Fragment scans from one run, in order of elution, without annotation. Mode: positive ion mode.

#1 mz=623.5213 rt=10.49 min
95.0916 2
156.1012 2
215.0903 2
310.3148 2
322.2777 4
574.3756 3
620.3728 13
620.4676 3
620.5170 4
620.5525 3
621.3754 6
621.4119 12
621.5480 23
623.5262 100

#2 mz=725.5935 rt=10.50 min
101.0708 6
588.5334 3
685.4385 24
686.4338 9
687.4377 3
706.1488 10
706.4813 4
706.8122 2
722.5087 6
722.6151 5
723.4990 4
723.5652 8
723.6330 4
725.5894 100

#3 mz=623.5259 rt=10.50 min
270.0481 3
279.1923 5
400.2755 3
457.1709 3
559.5207 5
574.3699 3
620.3085 3
620.3725 14
620.4279 6
621.3856 6
621.4253 8
621.4703 5
621.5283 11
623.5229 100

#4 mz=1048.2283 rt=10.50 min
87.0445 5
175.1324 5
203.1302 6
1023.6876 5
1024.2072 7
1024.7051 8
1044.2274 14
1044.7275 25
1045.2384 12
1045.7463 13
1046.2443 7
1046.7048 100
1048.2246 82

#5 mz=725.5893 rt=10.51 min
283.2689 2
284.2639 3
685.4363 23
686.4421 12
706.1478 4
706.4856 5
706.8268 2
722.4715 2
723.2299 2
723.5012 2
723.5641 4
723.6392 3
723.9940 2
725.5898 100

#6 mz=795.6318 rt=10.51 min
117.0909 13
310.2805 10
325.2202 9
389.2542 11
447.2928 16
467.3105 10
525.3459 17
583.3960 12
621.4189 18
679.4551 13
737.4966 12
793.4911 44
793.6351 12
795.6356 100

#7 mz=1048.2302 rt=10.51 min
87.0456 4
117.0919 5
969.6570 4
1023.6926 3
1024.6895 4
1044.2299 16
1044.7369 10
1044.9818 3
1045.2400 18
1045.7579 11
1045.8248 3
1046.2512 11
1046.7051 69
1048.2280 100

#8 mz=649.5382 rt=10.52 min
337.1069 100
338.1079 12
646.4216 5
646.5015 5
646.5773 9
647.4363 27
647.5705 6
649.5419 46

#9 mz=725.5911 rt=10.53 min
439.2130 1
685.4347 8
686.4434 6
687.4398 1
705.7977 1
706.1521 2
706.4819 2
721.6282 2
722.5602 1
722.6393 2
723.1794 1
723.4971 1
723.5740 4
725.5906 100

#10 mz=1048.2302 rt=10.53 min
87.0442 6
969.6685 3
1024.1984 4
1024.7067 3
1040.4058 3
1044.2217 6
1044.7305 12
1045.2433 10
1045.7476 13
1046.2599 6
1046.7062 63
1048.2266 100

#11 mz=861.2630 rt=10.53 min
99.0820 5
325.2217 4
496.3286 5
802.8755 9
803.2273 11
803.5521 13
803.9005 7
857.6706 100
858.6729 50
858.9399 5
859.2841 13
859.6135 18
859.6702 13
861.2664 80

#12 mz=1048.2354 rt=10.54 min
87.0451 4
88.0470 2
99.0818 2
117.0917 2
1024.1975 2
1024.7313 4
1044.2251 8
1044.7297 11
1045.1680 2
1045.2455 13
1045.7418 9
1046.2534 8
1046.7135 44
1048.2313 100

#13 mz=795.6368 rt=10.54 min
267.1809 8
389.2523 7
409.2693 10
467.3094 15
467.8196 8
496.3302 7
505.3378 9
525.3452 11
737.5122 9
747.4965 8
792.0446 8
793.5004 41
793.6652 8
795.6333 100

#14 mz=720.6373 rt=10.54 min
283.2650 100
284.2670 11
371.2443 6
372.9765 6
397.2957 9
650.5692 6
663.4581 6
685.4462 11
717.5140 10
717.5889 9
718.5001 8
718.5618 14
718.5955 22
718.6313 14

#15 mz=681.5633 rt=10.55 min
87.0418 4
337.1035 66
338.1088 7
365.1368 100
366.1386 20
383.1357 5
633.4365 4
678.4090 12
678.5095 4
678.5335 5
679.4118 6
679.5494 14
681.5635 46

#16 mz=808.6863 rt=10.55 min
85.1009 5
101.0704 5
283.2636 100
284.2679 20
621.7695 5
804.2295 12
804.5726 19
804.8566 5
804.9026 6
805.5230 10
805.6398 8
806.2296 5
806.5343 16
808.6837 52

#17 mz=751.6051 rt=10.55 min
87.0457 4
101.0706 4
309.2852 4
709.0359 5
747.4899 4
748.1688 5
748.5012 12
748.5952 6
749.2728 5
749.4183 7
749.5144 14
749.6068 9
749.8373 6
751.6071 100

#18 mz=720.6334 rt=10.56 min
87.0454 20
131.8841 10
283.2658 100
284.2678 28
337.1072 8
369.2595 11
379.2617 13
411.8989 9
473.3084 9
717.5468 15
718.4875 11
718.5985 34
718.6849 9
720.6367 81

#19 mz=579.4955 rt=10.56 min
117.0838 4
198.0431 4
268.1621 4
283.2786 6
292.2630 4
318.2952 4
338.2604 4
477.1469 4
561.0475 4
576.4172 5
577.3365 4
577.4138 4
577.5244 9
579.5002 100

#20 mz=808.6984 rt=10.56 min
87.0449 9
117.0940 10
283.2636 100
284.2676 30
706.8328 8
743.5807 8
804.2235 7
804.5676 31
804.9008 10
805.5247 26
805.5884 13
806.5457 15
806.6257 14
808.6900 55

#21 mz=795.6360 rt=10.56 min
99.0800 7
117.0929 7
175.1337 7
186.1260 10
247.8280 7
447.2944 12
467.8246 7
496.3343 11
505.3312 7
554.3787 8
641.4371 7
791.6800 10
793.4942 35
795.6367 100

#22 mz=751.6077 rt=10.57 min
87.0422 4
177.1254 3
310.2788 3
747.5183 4
748.4897 5
748.6384 4
748.8407 5
749.0177 3
749.1871 5
749.4846 10
749.5468 7
749.5945 7
749.8369 4
751.6098 100

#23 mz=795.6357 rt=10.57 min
101.0950 10
117.0897 7
175.1362 7
409.2670 6
448.2938 7
467.3091 9
496.3243 9
505.3321 9
554.3741 14
621.4232 6
679.4584 6
737.4976 7
793.4963 26
795.6357 100

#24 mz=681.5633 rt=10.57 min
337.1054 49
338.1064 15
365.1370 100
366.1383 23
441.2209 5
551.3334 5
607.3914 4
678.4094 6
679.4014 5
679.4551 7
679.5545 9
681.5645 85

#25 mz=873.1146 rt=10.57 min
559.5197 8
565.4267 6
802.8881 8
803.2313 6
821.8958 6
868.6765 7
869.6902 12
870.0888 8
870.1307 14
870.2588 6
870.6352 20
870.9512 6
871.1262 6
873.1138 100

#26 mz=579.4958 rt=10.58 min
199.1518 3
214.1575 2
235.1414 3
297.1628 2
327.2361 3
391.7872 2
516.3710 3
535.4589 3
559.3629 2
576.4174 2
576.5219 10
577.4807 3
577.5336 3
579.4947 100

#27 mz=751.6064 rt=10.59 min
99.0796 3
465.3719 2
467.2785 2
705.0415 2
726.1682 3
727.6380 2
748.5085 5
748.6223 2
748.6600 4
748.7074 3
749.1740 4
749.5466 6
749.5850 6
751.6056 100

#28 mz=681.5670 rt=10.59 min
337.1093 30
338.1075 10
365.1364 58
366.1383 12
495.2773 3
663.4852 4
678.4126 7
678.4537 5
678.5074 7
678.6050 3
679.4214 5
679.4600 6
679.5430 7
681.5636 100

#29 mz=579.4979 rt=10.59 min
87.0439 4
90.9778 3
264.2333 3
343.2314 4
407.3204 3
447.2339 2
515.3637 2
559.8725 3
576.4035 6
577.2910 2
577.3462 4
577.4065 4
577.4800 8
579.4948 100

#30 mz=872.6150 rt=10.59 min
87.0438 12
115.1147 8
559.5143 11
868.5800 10
868.6518 20
868.6912 28
869.1884 8
869.6461 19
869.6891 16
870.1326 26
870.6034 23
870.6482 16
871.1121 15
872.6104 100

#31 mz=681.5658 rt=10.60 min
337.1048 23
338.1132 4
365.1373 41
366.1407 10
615.4918 4
663.4561 4
664.4703 2
678.4041 6
678.5035 3
679.4193 3
679.4825 2
679.5735 3
680.0132 2
681.5654 100

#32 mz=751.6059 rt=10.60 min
469.3382 3
588.5369 8
599.4594 3
614.5436 4
747.5659 5
748.4991 12
748.5977 3
748.6336 4
748.8409 7
749.4042 3
749.5259 8
749.5969 9
749.8366 6
751.6055 100

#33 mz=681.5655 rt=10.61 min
337.1034 11
338.1088 3
365.1371 33
366.1386 6
367.1473 1
615.4996 2
678.4193 3
678.5239 3
679.4199 2
679.4832 2
679.5392 3
681.5662 100

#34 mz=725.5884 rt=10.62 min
283.2656 1
284.2688 1
313.1938 1
588.5334 5
589.5376 1
685.4357 5
686.4412 3
687.4520 1
706.4821 2
723.1556 1
723.5071 2
723.6206 2
723.8514 1
725.5908 100

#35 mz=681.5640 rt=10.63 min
337.1061 11
338.1091 4
365.1374 28
366.1385 4
615.4974 3
616.5170 1
663.4565 1
678.4031 4
678.5173 1
678.6109 1
679.4166 2
679.4655 2
679.5396 3
681.5661 100

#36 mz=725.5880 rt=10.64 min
87.0433 2
283.2636 1
588.5300 3
685.4355 6
686.4465 2
706.4985 2
706.8189 1
723.1679 3
723.5025 3
723.5677 3
723.6274 2
723.8386 2
724.0123 1
725.5905 100

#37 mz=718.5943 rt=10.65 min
87.0468 20
200.1273 11
283.2626 100
284.2646 28
313.3650 8
403.2470 10
715.4932 13
715.5500 18
715.8099 17
716.1474 12
716.5108 7
716.5587 7
716.6328 9
718.5945 99

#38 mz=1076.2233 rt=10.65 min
87.0447 10
117.0928 5
255.1566 6
291.2210 5
371.2401 5
880.2208 5
1047.7356 5
1048.7214 4
1053.2396 9
1073.2493 12
1073.6251 4
1073.7413 29
1074.2687 14
1076.2319 100

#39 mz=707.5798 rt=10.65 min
247.8297 7
365.1349 57
366.1342 10
563.3751 8
641.5045 17
679.4641 8
704.4748 20
704.8342 10
704.9641 12
705.1673 10
705.4743 26
705.5740 8
705.8044 32
707.5838 100

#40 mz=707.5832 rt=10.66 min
331.2264 6
365.1381 43
366.1384 13
389.2605 6
438.2908 6
554.8845 8
704.4830 12
704.9608 6
705.1688 7
705.4651 17
705.5271 13
705.5934 7
705.8082 26
707.5822 100

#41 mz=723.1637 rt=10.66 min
81.0298 31
87.0455 45
99.0811 14
283.2650 100
284.2709 27
337.1041 16
588.5306 15
685.4344 66
686.4431 25
719.6004 41
720.6375 90
721.5062 24
721.6328 43
723.1606 32

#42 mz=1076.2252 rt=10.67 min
87.0441 19
341.1927 4
772.8021 3
821.8978 3
1052.7216 3
1053.7487 5
1054.2643 6
1054.7262 4
1073.0363 4
1073.2603 14
1073.3750 3
1073.7523 16
1074.2501 24
1076.2277 100

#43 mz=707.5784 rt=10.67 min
215.1493 7
267.1810 8
365.1356 38
366.1432 6
389.2495 6
409.2737 7
704.4949 17
704.8339 10
704.9740 6
705.1631 6
705.4589 15
705.5674 8
705.8112 21
707.5822 100

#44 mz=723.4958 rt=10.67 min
81.0335 17
87.0430 19
229.1470 15
283.2644 100
284.2662 23
589.5186 10
685.4326 47
686.4337 15
719.5954 13
720.6431 46
721.5003 32
721.6326 37
721.8488 22
723.5027 56

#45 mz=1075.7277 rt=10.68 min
87.0422 11
200.1199 5
203.1297 6
337.1043 4
359.1965 4
399.2330 3
802.8755 3
1052.7339 6
1053.2273 10
1053.7285 4
1073.2548 22
1073.6719 4
1073.7582 14
1075.7280 100

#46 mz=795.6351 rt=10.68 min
99.0801 5
117.0929 6
389.2581 5
409.2610 4
467.3130 5
485.2825 4
496.3300 8
554.3688 4
737.4913 5
791.5756 4
792.0318 4
793.4969 17
793.6620 5
795.6312 100

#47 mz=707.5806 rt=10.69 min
99.0835 5
186.1269 5
325.2252 4
365.1386 33
366.1403 12
704.4813 8
704.8425 4
704.9730 7
705.1826 5
705.4514 9
705.5034 5
705.5717 4
705.8060 8
707.5781 100

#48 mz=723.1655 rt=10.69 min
87.0422 6
117.0923 13
283.2621 100
284.2701 26
316.2061 8
394.2443 5
685.4404 26
686.4379 9
719.5950 12
719.9830 6
720.6379 36
721.5118 10
721.6391 31
723.1633 32

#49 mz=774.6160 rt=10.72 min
90.9738 5
145.1349 6
224.0966 5
309.2747 6
459.2268 5
607.4819 8
706.6334 100
707.6309 54
728.6163 7
770.6220 60
771.4300 6
771.5203 8
771.6212 26
772.6277 18

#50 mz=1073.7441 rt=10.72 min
87.0423 37
157.1222 15
339.2495 19
861.2392 15
979.9175 18
988.6653 18
1044.2146 18
1053.2211 19
1053.7185 18
1067.9369 18
1070.7384 22
1071.2639 32
1071.7676 20
1073.7389 100

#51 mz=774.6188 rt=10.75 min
706.6321 100
707.6328 37
708.6400 12
770.6243 60
771.0311 5
771.5495 11
771.6306 42
772.0491 4
772.6287 20

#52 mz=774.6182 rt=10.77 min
283.2568 6
463.3364 5
706.5308 5
706.6312 100
707.6381 47
708.6423 7
728.5916 7
770.5240 9
770.6230 80
771.5358 10
771.6207 53
772.5600 5
772.6267 18
774.6210 8

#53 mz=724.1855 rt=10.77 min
81.0302 15
87.0432 15
117.0907 21
203.1251 17
283.2624 100
284.2658 41
447.3011 15
685.4460 60
686.4326 33
720.6371 72
721.5256 30
721.6442 51
722.5219 29
724.1761 51

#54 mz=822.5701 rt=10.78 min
87.0435 8
283.2691 8
438.2842 7
467.3130 7
690.5914 14
802.8873 8
803.2229 9
806.8809 7
819.5954 9
819.9045 21
820.2284 23
820.5682 17
820.9143 19
822.5664 100

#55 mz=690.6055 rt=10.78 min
337.0963 9
365.1403 8
408.3219 6
456.9258 6
538.5891 6
674.8812 6
686.7935 8
687.1383 24
687.4874 14
687.5536 18
688.4425 7
688.5321 9
688.6110 10
690.5988 100

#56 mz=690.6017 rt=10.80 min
225.1231 10
283.2653 10
318.1845 12
322.2900 9
554.9693 9
686.4595 15
686.7978 19
687.4481 27
687.5589 16
687.8134 11
688.4669 17
688.4929 18
688.6462 17
690.6027 100

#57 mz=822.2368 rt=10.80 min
438.2809 6
447.3015 6
563.3823 6
612.4075 5
737.5009 5
802.8943 8
803.2225 5
818.6093 6
818.9273 9
819.6213 7
819.8878 7
820.2406 14
820.5768 31
822.2325 100

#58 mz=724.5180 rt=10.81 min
81.0309 68
117.0915 45
186.1249 40
215.1470 63
283.2638 84
409.2649 43
679.4611 32
685.4368 100
686.4493 53
721.5167 39
721.6276 49
722.5134 35
722.6349 39
724.5211 70

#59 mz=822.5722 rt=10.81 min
87.0455 10
117.0915 7
267.1733 6
283.2666 6
325.2158 5
467.3125 5
683.5170 6
690.6033 7
819.5928 8
819.9052 12
820.2367 9
820.5744 20
820.9169 22
822.5713 100

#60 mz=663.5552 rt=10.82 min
101.1004 2
272.9758 2
311.2905 2
381.2974 2
487.3093 2
539.1241 2
660.5359 2
660.6010 2
661.4504 2
661.4896 2
661.5332 6
661.6177 2
661.7939 4
663.5561 100

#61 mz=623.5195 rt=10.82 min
210.1071 4
211.1098 3
325.2131 3
371.2434 3
525.3887 3
590.4288 2
620.3678 14
620.4499 3
620.5063 5
621.3727 3
621.4078 3
621.4670 3
621.5386 6
623.5225 100

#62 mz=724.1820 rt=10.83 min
81.0321 37
99.0795 19
244.1656 29
283.2640 100
287.1901 18
302.2109 27
305.8693 19
685.4351 57
686.4415 30
720.6328 27
721.4409 29
721.6350 21
722.5129 33
724.1757 56

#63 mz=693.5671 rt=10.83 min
87.0435 4
101.0688 6
223.8133 3
233.0762 4
355.3848 3
482.7665 3
646.0336 3
689.4474 2
690.4568 9
690.6163 11
691.4597 22
691.5344 3
691.6199 8
693.5633 100

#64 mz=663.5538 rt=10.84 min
80.9480 1
124.0866 2
203.1253 2
235.1656 1
515.3512 1
557.3786 1
574.6473 2
660.5811 3
660.8090 2
661.4451 5
661.5518 4
661.7836 5
661.9553 1
663.5541 100

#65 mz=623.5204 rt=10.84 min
210.1111 6
243.1319 3
284.2713 6
293.2981 3
305.8611 4
554.3705 4
620.3713 19
620.4395 6
620.5010 7
621.3881 7
621.4503 8
621.5046 4
621.5542 5
623.5204 100

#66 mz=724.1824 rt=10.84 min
87.0432 18
99.0803 14
117.0882 15
283.2647 100
284.2674 20
505.3350 18
680.4746 14
685.4329 69
720.5734 13
720.6266 22
721.4948 14
721.5622 20
721.6080 22
721.6395 28

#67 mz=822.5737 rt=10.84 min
175.1320 6
186.1289 4
525.3564 7
554.3687 6
751.5700 6
803.2139 5
818.9283 5
819.5704 4
819.8922 5
820.2211 8
820.5793 31
820.9161 18
821.0696 5
822.5696 100

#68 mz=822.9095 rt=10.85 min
87.0433 11
117.0888 6
215.1460 5
233.1814 6
496.3395 5
525.8502 5
554.3689 5
795.5616 8
819.8984 22
820.2292 10
820.5770 33
820.9133 23
821.2578 18
822.9035 100

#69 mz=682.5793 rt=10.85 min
282.2834 2
337.1038 12
338.1109 4
339.1023 2
365.1362 41
366.1373 9
439.2011 2
551.3141 2
648.6367 2
679.4188 3
680.4605 4
680.7168 4
680.9717 4
682.5696 100

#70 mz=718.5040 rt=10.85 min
117.0923 18
228.8168 18
283.2660 100
284.2678 14
438.2904 24
447.2987 22
467.3048 17
467.8172 17
579.5436 15
583.3911 15
715.5422 17
715.6006 17
716.5229 16
716.5655 32

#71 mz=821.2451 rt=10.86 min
81.0312 68
117.0917 100
247.8298 45
273.1833 64
318.6556 45
389.2571 49
409.2667 49
505.3316 50
621.4183 45
738.5209 45
817.6592 46
817.7004 52
819.6307 54
821.2511 81

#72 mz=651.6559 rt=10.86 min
337.1060 100
338.1084 32
648.0848 5
648.4395 11
648.7663 6
649.4285 6
649.4739 4
649.5345 39

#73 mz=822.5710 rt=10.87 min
81.0317 3
99.0751 3
101.0992 4
157.1212 4
175.1337 5
293.2022 3
815.2368 5
819.6075 8
819.9192 7
820.2360 3
820.5720 19
820.9131 16
821.0530 5
822.5728 100

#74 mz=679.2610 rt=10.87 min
283.2654 77
284.2641 10
337.1071 60
338.1068 16
365.0597 7
365.1376 100
366.1374 19
609.4914 7
675.9460 8
676.5964 17
677.4097 57
677.5057 9
677.5517 7
677.6118 16

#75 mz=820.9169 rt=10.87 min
117.0908 30
175.1345 22
297.2804 20
351.2664 21
447.2986 20
467.3022 22
505.3366 24
525.3587 19
554.3742 23
738.5156 27
818.5485 22
818.5941 21
818.9447 20
820.9141 100

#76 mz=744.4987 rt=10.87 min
87.0429 17
309.2819 28
310.2827 16
676.6152 13
725.4966 11
725.8381 14
740.5990 25
741.4828 14
741.6086 34
741.9943 14
742.5171 15
742.6187 12
742.8401 26
744.4944 100

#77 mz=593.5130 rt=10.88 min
113.1332 1
282.2846 3
309.3293 4
310.3131 32
311.3144 9
314.3499 2
327.3420 8
435.1526 1
590.0727 3
590.3629 1
590.4738 2
591.4156 2
591.4953 5
593.5128 100

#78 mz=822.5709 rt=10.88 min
283.2671 4
286.8600 4
313.2014 4
325.2155 4
467.3102 5
554.3698 4
554.8798 4
728.5005 4
737.4997 4
818.6025 4
819.8978 7
820.5868 19
820.9111 25
822.5701 100

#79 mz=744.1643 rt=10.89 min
87.0441 34
101.0687 25
309.2789 80
359.2068 17
676.6194 43
677.6187 20
725.8477 21
726.1994 17
740.6078 38
741.5558 53
741.6196 43
742.5079 64
742.6265 18
744.1649 100

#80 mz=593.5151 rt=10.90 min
259.7911 1
282.2753 1
309.3251 2
310.3108 21
311.3145 5
327.3405 4
328.3463 2
440.8779 1
510.6622 1
591.3236 1
591.3674 1
591.4438 2
591.4952 2
593.5123 100

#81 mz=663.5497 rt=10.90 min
101.0736 4
106.0860 1
158.9620 1
241.2132 1
283.2638 1
395.2790 1
495.2672 1
660.4695 4
660.5969 10
661.4609 8
661.5348 5
661.5960 2
661.7921 5
663.5551 100

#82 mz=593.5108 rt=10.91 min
81.0551 1
195.0690 1
282.2777 1
309.3273 2
310.3124 15
311.3096 4
327.3381 3
328.3427 1
590.0848 1
590.3981 1
590.5483 1
591.4172 1
591.4918 2
593.5121 100

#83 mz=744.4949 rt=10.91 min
87.0457 10
145.0903 7
309.2812 15
725.8458 9
740.6119 14
741.2006 5
741.5146 6
741.5782 5
741.6260 9
742.4572 7
742.5111 27
742.5994 11
742.8455 24
744.4995 100

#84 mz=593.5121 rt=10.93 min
282.2847 1
309.3316 3
310.3114 12
311.3133 4
327.3353 1
415.8997 1
443.5087 1
574.5623 2
590.3885 1
590.7381 3
591.3701 1
591.4065 2
591.5081 2
593.5107 100

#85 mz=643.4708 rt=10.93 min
158.9667 14
233.0747 46
234.0825 11
264.9113 9
311.1833 11
337.1029 22
639.5394 17
640.4161 100
640.5493 18
640.9120 78
641.4150 45
641.5403 22
641.9102 14
643.4686 95

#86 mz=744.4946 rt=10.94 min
87.0439 20
200.1207 5
309.2752 6
401.2299 7
725.4870 11
725.8223 7
726.1634 11
740.6093 10
741.1902 6
741.5425 14
741.6119 5
742.5071 27
742.8441 33
744.4970 100

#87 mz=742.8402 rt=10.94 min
87.0436 37
117.0901 14
229.1474 19
233.1748 17
261.1813 17
338.1044 13
401.2291 22
475.2795 15
515.3185 13
739.5132 16
739.6035 100
740.6092 63
741.1645 23
742.8408 73

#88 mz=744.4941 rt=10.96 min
87.0427 14
203.1263 8
345.2242 5
725.4948 8
725.8413 10
726.1821 5
729.1502 5
740.6047 7
741.1960 5
741.5536 6
741.6135 12
742.5154 18
742.8458 23
744.4968 100

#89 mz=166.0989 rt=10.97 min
124.0875 90
166.0965 100

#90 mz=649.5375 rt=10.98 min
264.2718 5
337.1045 100
338.1099 23
339.1144 9
583.3571 4
646.4119 6
647.3536 4
647.4283 20
647.7563 7
649.5428 90

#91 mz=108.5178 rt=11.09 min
86.0072 18
87.0043 100
90.9473 6
96.0093 55
97.0155 7
98.0161 8
99.9475 15
105.0137 8

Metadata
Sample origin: Homo sapiens
MS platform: maXis
This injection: material: feces
Study: Danone fermentation study
MassIVE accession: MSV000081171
